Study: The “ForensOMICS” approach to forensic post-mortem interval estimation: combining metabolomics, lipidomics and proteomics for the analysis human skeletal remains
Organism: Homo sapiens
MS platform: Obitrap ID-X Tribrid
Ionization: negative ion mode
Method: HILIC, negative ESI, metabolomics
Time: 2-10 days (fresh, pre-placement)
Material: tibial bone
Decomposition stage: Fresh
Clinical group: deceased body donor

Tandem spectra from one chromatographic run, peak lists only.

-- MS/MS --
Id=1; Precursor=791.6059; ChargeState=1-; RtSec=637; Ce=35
mass & rel. int. \\
745.599 & 50.5 \\
745.397 & 10.4 \\
699.560 & 16.7 \\
655.550 & 100.0 \\
627.518 & 40.7 \\
567.206 & 6.8 \\
491.216 & 7.4 \\
314.014 & 5.6 \\
230.938 & 5.5 \\
188.014 & 6.7 \\

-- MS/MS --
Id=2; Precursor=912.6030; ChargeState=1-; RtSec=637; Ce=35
mass & rel. int. \\
866.597 & 100.0 \\
776.546 & 31.9 \\
759.521 & 11.7 \\
745.503 & 6.4 \\
244.164 & 4.3 \\
169.829 & 4.6 \\

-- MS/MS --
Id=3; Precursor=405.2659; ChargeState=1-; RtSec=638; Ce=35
mass & rel. int. \\
360.264 & 9.1 \\
332.269 & 100.0 \\
331.266 & 12.9 \\
314.258 & 8.6 \\
292.249 & 5.6 \\
144.096 & 4.5 \\
126.026 & 4.1 \\

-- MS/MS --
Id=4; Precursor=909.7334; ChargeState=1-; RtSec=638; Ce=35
mass & rel. int. \\
545.873 & 80.9 \\
500.735 & 100.0 \\
397.973 & 84.2 \\
237.192 & 88.3 \\
186.830 & 80.3 \\
147.069 & 66.3 \\
110.857 & 54.3 \\
103.048 & 48.7 \\
102.095 & 43.3 \\

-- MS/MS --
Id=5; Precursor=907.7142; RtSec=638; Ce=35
mass & rel. int. \\
861.626 & 100.0 \\
524.840 & 88.8 \\
98.112 & 46.5 \\
97.983 & 45.9 \\
97.073 & 43.0 \\

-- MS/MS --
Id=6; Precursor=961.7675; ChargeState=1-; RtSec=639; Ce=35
mass & rel. int. \\
564.994 & 80.7 \\
452.773 & 80.3 \\
290.943 & 100.0 \\
281.246 & 98.0 \\
129.133 & 50.8 \\
129.015 & 57.3 \\
124.024 & 58.6 \\
97.878 & 39.2 \\

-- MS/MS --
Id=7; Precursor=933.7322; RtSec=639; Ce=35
mass & rel. int. \\
821.365 & 100.0 \\
573.896 & 88.8 \\
494.425 & 88.1 \\
433.738 & 91.4 \\
385.846 & 76.0 \\
352.994 & 79.6 \\
339.743 & 80.8 \\
305.866 & 88.7 \\
167.840 & 92.2 \\
148.911 & 89.6 \\

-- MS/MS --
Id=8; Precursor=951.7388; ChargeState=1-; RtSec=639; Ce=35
mass & rel. int. \\
554.100 & 89.1 \\
319.657 & 100.0 \\
250.855 & 79.7 \\
194.993 & 78.3 \\
179.138 & 75.5 \\
130.075 & 68.9 \\
116.029 & 69.9 \\
98.874 & 45.8 \\

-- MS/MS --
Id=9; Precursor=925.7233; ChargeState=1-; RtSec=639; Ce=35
mass & rel. int. \\
819.582 & 100.0 \\
705.492 & 72.8 \\
529.936 & 58.1 \\
409.300 & 59.2 \\
364.311 & 59.7 \\
347.103 & 56.0 \\
304.119 & 64.8 \\
302.817 & 49.7 \\
223.255 & 48.5 \\
198.946 & 45.9 \\

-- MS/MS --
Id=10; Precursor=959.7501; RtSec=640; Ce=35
mass & rel. int. \\
858.356 & 100.0 \\
687.916 & 67.3 \\
675.033 & 76.1 \\
514.920 & 57.8 \\
451.053 & 66.6 \\
329.955 & 59.8 \\
235.276 & 54.3 \\
192.950 & 54.6 \\
151.200 & 45.1 \\
113.958 & 41.7 \\

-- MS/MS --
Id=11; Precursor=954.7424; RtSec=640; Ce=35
mass & rel. int. \\
908.643 & 100.0 \\
776.548 & 20.9 \\

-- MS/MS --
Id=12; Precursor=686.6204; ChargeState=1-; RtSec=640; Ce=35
mass & rel. int. \\
640.420 & 100.0 \\
508.324 & 66.6 \\
507.319 & 25.0 \\
375.237 & 23.4 \\
358.389 & 21.2 \\
349.758 & 24.0 \\
106.978 & 20.8 \\
101.948 & 18.8 \\
91.032 & 21.9 \\

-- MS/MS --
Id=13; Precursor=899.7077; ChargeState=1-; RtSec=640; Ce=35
mass & rel. int. \\
855.114 & 90.4 \\
517.230 & 89.1 \\
468.257 & 86.1 \\
431.277 & 100.0 \\
203.872 & 77.2 \\
172.898 & 75.3 \\
139.006 & 66.2 \\
131.936 & 53.4 \\
114.122 & 44.8 \\
109.958 & 59.6 \\

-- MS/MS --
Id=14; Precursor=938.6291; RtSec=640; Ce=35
mass & rel. int. \\
892.622 & 100.0 \\
853.611 & 7.1 \\
619.609 & 6.3 \\
396.057 & 6.4 \\
354.078 & 6.8 \\
300.849 & 6.2 \\
253.718 & 5.9 \\
227.754 & 6.3 \\
146.026 & 6.0 \\
141.836 & 5.5 \\

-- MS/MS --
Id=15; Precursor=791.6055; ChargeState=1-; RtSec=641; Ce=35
mass & rel. int. \\
745.599 & 62.7 \\
745.399 & 8.3 \\
699.559 & 9.1 \\
655.550 & 100.0 \\
627.518 & 28.1 \\
509.359 & 5.3 \\
324.325 & 5.9 \\
295.950 & 4.1 \\
276.984 & 4.5 \\
211.079 & 5.9 \\

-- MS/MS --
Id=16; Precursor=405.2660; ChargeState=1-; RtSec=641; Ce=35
mass & rel. int. \\
360.263 & 11.8 \\
332.268 & 100.0 \\
331.266 & 10.1 \\
314.258 & 12.1 \\
198.093 & 4.5 \\
168.040 & 4.3 \\
152.938 & 4.3 \\
148.931 & 4.3 \\
131.899 & 4.7 \\
70.941 & 4.4 \\

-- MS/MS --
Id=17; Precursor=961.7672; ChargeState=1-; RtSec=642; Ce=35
mass & rel. int. \\
623.319 & 50.1 \\
428.443 & 54.2 \\
387.306 & 57.0 \\
312.125 & 56.5 \\
281.247 & 100.0 \\
211.218 & 44.7 \\
148.838 & 39.5 \\
119.963 & 33.9 \\

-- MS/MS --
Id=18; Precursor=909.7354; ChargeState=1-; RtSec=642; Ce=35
mass & rel. int. \\
883.029 & 100.0 \\
861.351 & 99.9 \\
163.206 & 85.9 \\
154.011 & 75.9 \\
136.010 & 67.1 \\
133.966 & 76.2 \\
120.162 & 59.5 \\
115.865 & 55.7 \\
107.110 & 50.3 \\
96.076 & 69.2 \\

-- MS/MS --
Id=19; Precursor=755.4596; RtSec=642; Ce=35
mass & rel. int. \\
721.564 & 11.9 \\
709.455 & 100.0 \\
619.405 & 55.3 \\
577.357 & 97.2 \\
285.183 & 9.1 \\
273.168 & 10.0 \\
266.294 & 10.6 \\
161.040 & 10.7 \\
152.105 & 10.6 \\
147.960 & 9.0 \\

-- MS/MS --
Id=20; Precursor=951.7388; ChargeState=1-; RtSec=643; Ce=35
mass & rel. int. \\
912.572 & 92.8 \\
851.413 & 96.5 \\
794.076 & 89.7 \\
555.394 & 100.0 \\
516.783 & 84.5 \\
149.974 & 71.8 \\
135.996 & 61.3 \\
98.041 & 54.4 \\

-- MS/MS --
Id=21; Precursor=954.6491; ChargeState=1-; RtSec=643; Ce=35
mass & rel. int. \\
909.646 & 100.0 \\
891.632 & 5.2 \\
819.582 & 19.8 \\
777.544 & 39.0 \\
759.522 & 6.8 \\
687.489 & 5.4 \\

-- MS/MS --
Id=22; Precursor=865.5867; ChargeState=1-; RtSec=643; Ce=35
mass & rel. int. \\
820.584 & 100.0 \\
803.432 & 4.2 \\
802.569 & 5.4 \\
781.973 & 4.3 \\
730.616 & 4.5 \\
684.855 & 4.7 \\
208.018 & 4.2 \\
170.885 & 4.6 \\

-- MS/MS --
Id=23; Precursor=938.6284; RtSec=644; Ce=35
mass & rel. int. \\
892.622 & 100.0 \\
760.522 & 12.2 \\
735.958 & 10.3 \\
735.097 & 9.5 \\
706.980 & 9.0 \\
397.944 & 8.9 \\
375.661 & 10.1 \\
369.112 & 9.5 \\
279.734 & 9.1 \\
278.131 & 9.7 \\

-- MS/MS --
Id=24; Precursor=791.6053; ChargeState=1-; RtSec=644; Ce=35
mass & rel. int. \\
745.599 & 71.9 \\
699.559 & 10.4 \\
655.550 & 100.0 \\
627.519 & 32.3 \\
412.152 & 7.2 \\
411.694 & 7.0 \\
340.049 & 7.7 \\
254.983 & 6.2 \\
189.950 & 6.8 \\
156.936 & 5.9 \\

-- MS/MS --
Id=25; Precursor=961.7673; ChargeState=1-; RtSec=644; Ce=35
mass & rel. int. \\
520.207 & 60.4 \\
442.315 & 56.1 \\
405.652 & 55.9 \\
388.340 & 48.8 \\
295.226 & 67.9 \\
281.247 & 100.0 \\
233.986 & 54.2 \\
137.974 & 41.7 \\
121.896 & 34.3 \\
116.078 & 32.7 \\

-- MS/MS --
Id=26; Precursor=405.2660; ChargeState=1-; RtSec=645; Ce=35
mass & rel. int. \\
401.011 & 5.5 \\
360.264 & 5.4 \\
332.269 & 100.0 \\
331.267 & 7.3 \\
314.258 & 7.6 \\
238.150 & 4.3 \\
187.116 & 4.3 \\
173.803 & 5.1 \\
129.901 & 4.6 \\
123.030 & 5.4 \\

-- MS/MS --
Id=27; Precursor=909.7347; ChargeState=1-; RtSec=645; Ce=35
mass & rel. int. \\
879.840 & 74.0 \\
878.005 & 100.0 \\
791.776 & 71.7 \\
403.395 & 77.9 \\
285.226 & 66.2 \\
136.917 & 48.8 \\
120.110 & 43.1 \\
104.924 & 40.6 \\

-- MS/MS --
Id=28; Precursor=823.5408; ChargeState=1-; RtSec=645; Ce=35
mass & rel. int. \\
777.534 & 100.0 \\
761.511 & 10.5 \\
597.897 & 9.1 \\
294.315 & 8.3 \\
293.231 & 8.4 \\
261.255 & 8.1 \\
217.885 & 8.5 \\
187.204 & 8.5 \\
162.092 & 7.3 \\
130.148 & 6.9 \\

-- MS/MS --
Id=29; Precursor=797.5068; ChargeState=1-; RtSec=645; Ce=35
mass & rel. int. \\
762.603 & 7.6 \\
751.501 & 71.3 \\
653.338 & 7.8 \\
620.776 & 8.1 \\
619.404 & 100.0 \\
580.747 & 8.1 \\
575.468 & 7.0 \\
536.950 & 8.1 \\
364.392 & 8.7 \\
276.808 & 7.2 \\

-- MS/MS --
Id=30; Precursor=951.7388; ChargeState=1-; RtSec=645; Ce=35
mass & rel. int. \\
884.063 & 97.8 \\
825.684 & 100.0 \\
757.646 & 99.5 \\
600.805 & 99.9 \\
374.137 & 92.2 \\
313.888 & 89.0 \\
230.085 & 83.8 \\
190.223 & 80.2 \\
169.955 & 66.7 \\
129.090 & 66.2 \\

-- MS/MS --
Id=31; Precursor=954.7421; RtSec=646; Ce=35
mass & rel. int. \\
908.643 & 100.0 \\
776.547 & 23.1 \\

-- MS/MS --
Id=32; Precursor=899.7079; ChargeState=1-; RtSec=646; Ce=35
mass & rel. int. \\
705.239 & 66.6 \\
430.212 & 78.1 \\
405.078 & 81.6 \\
306.232 & 64.9 \\
227.160 & 61.5 \\
226.046 & 61.7 \\
139.006 & 100.0 \\
131.048 & 46.4 \\
127.139 & 46.7 \\
114.994 & 39.9 \\

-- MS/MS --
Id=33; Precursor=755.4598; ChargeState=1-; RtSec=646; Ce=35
mass & rel. int. \\
753.580 & 13.5 \\
709.455 & 100.0 \\
674.897 & 12.4 \\
619.403 & 47.7 \\
577.358 & 90.9 \\
565.202 & 13.3 \\
468.040 & 12.6 \\
467.043 & 11.9 \\
406.325 & 11.7 \\
267.311 & 12.7 \\

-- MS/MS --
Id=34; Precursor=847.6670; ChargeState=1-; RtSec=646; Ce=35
mass & rel. int. \\
801.664 & 62.0 \\
669.565 & 100.0 \\
627.518 & 37.0 \\
242.146 & 13.7 \\
219.172 & 17.8 \\
94.051 & 8.4 \\
90.875 & 7.0 \\
89.924 & 7.6 \\

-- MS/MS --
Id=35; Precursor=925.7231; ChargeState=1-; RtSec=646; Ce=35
mass & rel. int. \\
819.582 & 100.0 \\
747.541 & 59.2 \\
699.344 & 38.2 \\
629.617 & 40.6 \\
615.694 & 42.9 \\
538.494 & 40.1 \\
474.717 & 39.4 \\
444.206 & 38.0 \\
385.789 & 39.8 \\
347.077 & 38.5 \\

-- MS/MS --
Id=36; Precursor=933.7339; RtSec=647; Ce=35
mass & rel. int. \\
782.821 & 97.2 \\
712.700 & 97.8 \\
501.355 & 97.3 \\
385.118 & 82.3 \\
367.294 & 82.6 \\
251.149 & 84.1 \\
239.746 & 77.6 \\
224.839 & 100.0 \\
202.152 & 82.5 \\
171.867 & 75.6 \\

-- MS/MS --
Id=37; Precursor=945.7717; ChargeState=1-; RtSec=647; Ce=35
mass & rel. int. \\
846.306 & 87.9 \\
803.364 & 91.0 \\
717.680 & 81.2 \\
677.802 & 86.0 \\
469.093 & 85.7 \\
330.112 & 87.0 \\
329.760 & 89.6 \\
291.061 & 82.7 \\
257.825 & 79.1 \\
112.985 & 100.0 \\

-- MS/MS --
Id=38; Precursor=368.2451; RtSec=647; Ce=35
mass & rel. int. \\
324.092 & 100.0 \\
317.813 & 35.3 \\
296.097 & 58.5 \\
293.253 & 34.1 \\
293.158 & 33.2 \\
292.779 & 35.7 \\
240.290 & 40.9 \\
224.076 & 66.4 \\
185.212 & 31.7 \\
96.125 & 30.1 \\

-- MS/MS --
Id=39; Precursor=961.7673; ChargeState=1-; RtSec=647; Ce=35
mass & rel. int. \\
606.796 & 91.4 \\
556.582 & 100.0 \\
506.904 & 89.4 \\
281.247 & 93.7 \\
263.156 & 87.3 \\
176.009 & 77.0 \\
170.902 & 72.1 \\
119.126 & 56.2 \\
119.020 & 52.2 \\

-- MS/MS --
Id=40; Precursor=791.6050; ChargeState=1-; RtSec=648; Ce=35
mass & rel. int. \\
745.599 & 65.7 \\
745.397 & 8.4 \\
703.422 & 5.7 \\
699.555 & 10.1 \\
655.550 & 100.0 \\
627.519 & 30.0 \\
531.473 & 6.1 \\
368.383 & 6.1 \\
233.198 & 4.9 \\
230.766 & 5.7 \\

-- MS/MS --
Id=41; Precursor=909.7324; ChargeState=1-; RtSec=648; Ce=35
mass & rel. int. \\
791.881 & 98.0 \\
687.062 & 96.4 \\
675.858 & 100.0 \\
550.968 & 88.7 \\
480.467 & 82.3 \\
439.932 & 90.2 \\
408.937 & 73.1 \\
156.175 & 67.9 \\
116.076 & 54.8 \\
113.892 & 69.0 \\

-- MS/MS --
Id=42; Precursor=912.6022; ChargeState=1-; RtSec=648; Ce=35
mass & rel. int. \\
866.597 & 100.0 \\
850.568 & 7.6 \\
776.548 & 23.9 \\
495.032 & 4.1 \\
454.801 & 4.3 \\
406.248 & 4.2 \\

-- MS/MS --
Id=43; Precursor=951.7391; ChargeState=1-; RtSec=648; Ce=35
mass & rel. int. \\
553.785 & 88.6 \\
430.089 & 95.5 \\
322.016 & 100.0 \\
272.991 & 99.1 \\
256.227 & 89.6 \\
173.859 & 95.1 \\
164.973 & 91.4 \\
141.823 & 70.1 \\
139.924 & 79.0 \\
119.889 & 59.8 \\

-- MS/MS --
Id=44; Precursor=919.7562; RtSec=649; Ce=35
mass & rel. int. \\
873.701 & 34.3 \\
741.605 & 100.0 \\
609.508 & 4.7 \\

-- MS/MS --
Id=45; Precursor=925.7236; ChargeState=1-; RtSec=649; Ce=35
mass & rel. int. \\
843.785 & 40.6 \\
819.582 & 100.0 \\
747.545 & 49.1 \\
705.492 & 49.7 \\
525.132 & 40.7 \\
475.933 & 45.2 \\
246.842 & 40.4 \\
245.036 & 36.3 \\
188.858 & 43.9 \\
163.123 & 34.1 \\

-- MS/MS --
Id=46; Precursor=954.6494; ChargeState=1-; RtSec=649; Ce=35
mass & rel. int. \\
917.690 & 5.3 \\
909.646 & 100.0 \\
891.616 & 5.1 \\
870.663 & 5.4 \\
819.583 & 19.9 \\
801.571 & 8.2 \\
777.544 & 34.2 \\
776.546 & 6.2 \\
687.489 & 4.4 \\
331.107 & 4.5 \\

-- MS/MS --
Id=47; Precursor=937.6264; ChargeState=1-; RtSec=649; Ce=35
mass & rel. int. \\
892.623 & 100.0 \\
876.591 & 13.9 \\
709.236 & 11.2 \\
699.056 & 11.8 \\
669.010 & 13.6 \\
604.839 & 13.0 \\
492.395 & 11.9 \\
425.927 & 11.2 \\
325.900 & 11.7 \\
289.873 & 11.2 \\

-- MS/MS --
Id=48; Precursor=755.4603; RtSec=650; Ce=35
mass & rel. int. \\
709.454 & 100.0 \\
619.405 & 40.0 \\
577.358 & 83.7 \\
381.319 & 17.0 \\
248.939 & 18.1 \\
155.012 & 14.8 \\
136.906 & 12.9 \\
129.012 & 13.0 \\
123.089 & 11.5 \\
116.059 & 11.1 \\

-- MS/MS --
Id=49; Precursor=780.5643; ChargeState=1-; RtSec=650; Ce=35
mass & rel. int. \\
734.699 & 100.0 \\
672.205 & 48.0 \\
551.476 & 37.0 \\
390.800 & 34.4 \\
338.216 & 34.2 \\
304.912 & 37.1 \\
89.964 & 16.0 \\

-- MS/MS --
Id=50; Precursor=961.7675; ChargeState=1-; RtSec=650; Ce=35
mass & rel. int. \\
911.955 & 85.0 \\
862.598 & 89.8 \\
487.221 & 90.9 \\
352.959 & 100.0 \\
316.675 & 84.1 \\
314.360 & 86.5 \\
313.811 & 88.6 \\
304.687 & 83.3 \\
281.245 & 100.0 \\
221.851 & 87.5 \\

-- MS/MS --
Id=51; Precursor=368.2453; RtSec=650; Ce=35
mass & rel. int. \\
355.883 & 40.2 \\
347.704 & 42.1 \\
324.092 & 98.5 \\
296.096 & 74.7 \\
268.066 & 44.2 \\
262.322 & 43.1 \\
224.076 & 100.0 \\
199.044 & 56.6 \\
146.152 & 39.0 \\
73.948 & 37.0 \\

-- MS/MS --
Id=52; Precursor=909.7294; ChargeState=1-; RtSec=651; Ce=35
mass & rel. int. \\
863.632 & 95.8 \\
767.227 & 100.0 \\
719.490 & 96.3 \\
694.441 & 91.9 \\
665.187 & 87.7 \\
479.585 & 82.0 \\
292.365 & 96.4 \\
175.876 & 72.8 \\
157.862 & 73.1 \\

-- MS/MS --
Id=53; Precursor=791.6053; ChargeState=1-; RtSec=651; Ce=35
mass & rel. int. \\
745.600 & 75.2 \\
699.557 & 9.3 \\
698.642 & 7.0 \\
655.550 & 100.0 \\
635.577 & 6.8 \\
631.981 & 7.2 \\
627.518 & 26.7 \\
358.208 & 6.6 \\
329.873 & 7.3 \\
227.948 & 6.3 \\

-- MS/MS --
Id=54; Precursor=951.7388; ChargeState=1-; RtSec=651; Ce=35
mass & rel. int. \\
806.906 & 94.4 \\
651.794 & 100.0 \\
647.900 & 98.7 \\
531.810 & 88.6 \\
355.119 & 89.7 \\
288.205 & 86.1 \\
280.688 & 85.8 \\
259.739 & 91.3 \\
234.859 & 96.2 \\
160.978 & 87.5 \\

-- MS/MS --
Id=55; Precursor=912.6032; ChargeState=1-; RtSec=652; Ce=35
mass & rel. int. \\
866.597 & 100.0 \\
776.548 & 22.4 \\
745.507 & 5.7 \\
615.843 & 4.4 \\
512.758 & 4.6 \\
511.580 & 4.4 \\
300.966 & 4.5 \\
295.227 & 4.6 \\

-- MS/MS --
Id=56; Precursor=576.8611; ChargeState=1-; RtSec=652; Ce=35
mass & rel. int. \\
498.278 & 9.7 \\
389.337 & 8.4 \\
332.193 & 8.7 \\
304.913 & 100.0 \\
254.111 & 9.4 \\
174.955 & 85.1 \\
140.010 & 8.3 \\

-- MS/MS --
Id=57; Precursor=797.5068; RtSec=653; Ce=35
mass & rel. int. \\
751.500 & 34.9 \\
619.405 & 100.0 \\
476.353 & 10.0 \\
407.290 & 8.1 \\
281.951 & 8.1 \\
280.330 & 7.5 \\
188.046 & 6.8 \\
166.039 & 7.4 \\
145.030 & 6.2 \\
125.891 & 5.5 \\

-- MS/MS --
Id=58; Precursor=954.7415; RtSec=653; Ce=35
mass & rel. int. \\
908.643 & 100.0 \\
776.547 & 25.2 \\

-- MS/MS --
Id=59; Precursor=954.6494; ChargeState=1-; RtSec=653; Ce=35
mass & rel. int. \\
910.645 & 100.0 \\
850.574 & 11.0 \\
820.583 & 28.4 \\
778.543 & 43.3 \\
430.491 & 10.4 \\
414.023 & 9.0 \\
406.362 & 9.6 \\
329.900 & 9.3 \\
264.909 & 9.1 \\
167.134 & 8.3 \\

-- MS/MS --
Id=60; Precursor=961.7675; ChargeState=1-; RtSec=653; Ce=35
mass & rel. int. \\
579.680 & 100.0 \\
278.816 & 93.0 \\
275.836 & 96.5 \\
269.784 & 99.3 \\
192.213 & 78.6 \\
182.202 & 95.0 \\
148.834 & 75.0 \\
140.947 & 70.3 \\
129.926 & 74.1 \\
111.002 & 67.8 \\
